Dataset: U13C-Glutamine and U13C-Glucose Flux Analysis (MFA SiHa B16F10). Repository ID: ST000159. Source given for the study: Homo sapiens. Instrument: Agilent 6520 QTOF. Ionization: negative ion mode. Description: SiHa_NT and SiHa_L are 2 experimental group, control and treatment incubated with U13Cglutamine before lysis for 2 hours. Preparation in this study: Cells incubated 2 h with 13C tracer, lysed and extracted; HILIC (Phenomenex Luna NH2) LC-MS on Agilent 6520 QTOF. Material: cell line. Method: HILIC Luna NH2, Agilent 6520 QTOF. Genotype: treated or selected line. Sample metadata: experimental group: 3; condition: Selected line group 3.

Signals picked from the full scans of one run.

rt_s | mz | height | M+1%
119 | 361.188 | 1.7e3 | -
119 | 312.989 | 1.6e3 | -
119 | 277.121 | 1.4e3 | -
119 | 607.379 | 1.2e3 | -
119 | 404.231 | 1.2e3 | -
119 | 353.142 | 1.2e3 | -
119 | 175.163 | 1.2e3 | -
120 | 289.065 | 1.9e3 | -
120 | 447.267 | 1.5e3 | -
120 | 214.916 | 1.3e3 | -
121 | 318.148 | 1.7e3 | -
122 | 141.017 | 2.4e3 | -
122 | 433.274 | 1.3e3 | -
123 | 210.928 | 2.6e3 | -
123 | 288.910 | 2.5e3 | -
123 | 291.102 | 1.4e3 | -
124 | 98.953 | 1.3e3 | -
125 | 463.281 | 1.2e3 | -
126 | 254.957 | 1.4e3 | -
126 | 489.290 | 1.2e3 | -
127 | 261.127 | 1.2e3 | -
129 | 425.301 | 2.3e3 | -
129 | 331.269 | 1.6e3 | -
129 | 476.354 | 1.6e3 | -
129 | 246.941 | 1.2e3 | -
130 | 421.144 | 2.1e3 | -
130 | 432.263 | 1.6e3 | -
130 | 540.341 | 1.3e3 | -
130 | 279.234 | 1.3e3 | -
130 | 528.296 | 1.3e3 | -
131 | 192.069 | 2.0e3 | -
131 | 442.318 | 2.0e3 | -
131 | 695.313 | 1.8e3 | -
131 | 618.348 | 1.3e3 | 50
132 | 168.963 | 2.4e3 | -
132 | 461.287 | 1.8e3 | -
132 | 579.345 | 1.3e3 | -
132 | 465.171 | 1.2e3 | -
132 | 696.325 | 1.2e3 | -
133 | 393.299 | 1.9e3 | -
133 | 427.301 | 1.6e3 | -
133 | 577.344 | 1.4e3 | -
133 | 435.331 | 1.4e3 | -
133 | 421.315 | 1.3e3 | -
133 | 668.296 | 1.2e3 | -
134 | 390.310 | 4.0e3 | -
134 | 583.372 | 3.3e3 | -
134 | 585.358 | 2.0e3 | -
134 | 558.331 | 1.6e3 | -
134 | 540.335 | 1.5e3 | -
134 | 494.314 | 1.4e3 | -
134 | 566.350 | 1.4e3 | -
134 | 265.106 | 1.3e3 | -
134 | 436.257 | 1.3e3 | -
134 | 242.175 | 1.2e3 | -
134 | 428.318 | 1.2e3 | -
135 | 217.034 | 3.2e3 | -
135 | 253.217 | 3.0e3 | -
135 | 463.353 | 2.8e3 | -
135 | 413.276 | 2.2e3 | -
135 | 453.341 | 1.8e3 | -
135 | 591.320 | 1.4e3 | -
135 | 506.317 | 1.2e3 | -
136 | 307.263 | 2.2e3 | -
136 | 568.353 | 1.7e3 | -
136 | 394.283 | 1.5e3 | -
137 | 452.355 | 3.8e3 | -
137 | 315.290 | 3.7e3 | -
137 | 441.319 | 3.4e3 | -
137 | 305.248 | 2.9e3 | -
137 | 199.092 | 2.3e3 | -
137 | 375.301 | 2.1e3 | -
137 | 279.231 | 1.6e3 | -
137 | 602.339 | 1.4e3 | -
137 | 607.373 | 1.2e3 | -
137 | 256.235 | 1.2e3 | -
138 | 343.170 | 3.7e3 | 35
138 | 178.086 | 2.8e3 | -
138 | 425.303 | 2.8e3 | -
138 | 420.324 | 2.4e3 | -
138 | 413.280 | 2.3e3 | -
138 | 446.347 | 1.6e3 | -
138 | 570.346 | 1.5e3 | -
139 | 417.337 | 4.3e3 | -
139 | 219.175 | 3.8e3 | -
139 | 401.324 | 3.3e3 | -
139 | 387.278 | 2.5e3 | -
139 | 303.232 | 2.1e3 | -
139 | 150.935 | 1.7e3 | -
139 | 526.312 | 1.5e3 | -
139 | 309.276 | 1.3e3 | -
140 | 289.059 | 2.6e3 | -
140 | 444.328 | 1.8e3 | -
140 | 443.328 | 1.7e3 | -
140 | 285.225 | 1.6e3 | -
140 | 567.342 | 1.5e3 | -
140 | 396.301 | 1.3e3 | -
141 | 425.303 | 2.5e3 | -
141 | 123.011 | 1.7e3 | -
141 | 165.073 | 1.2e3 | -
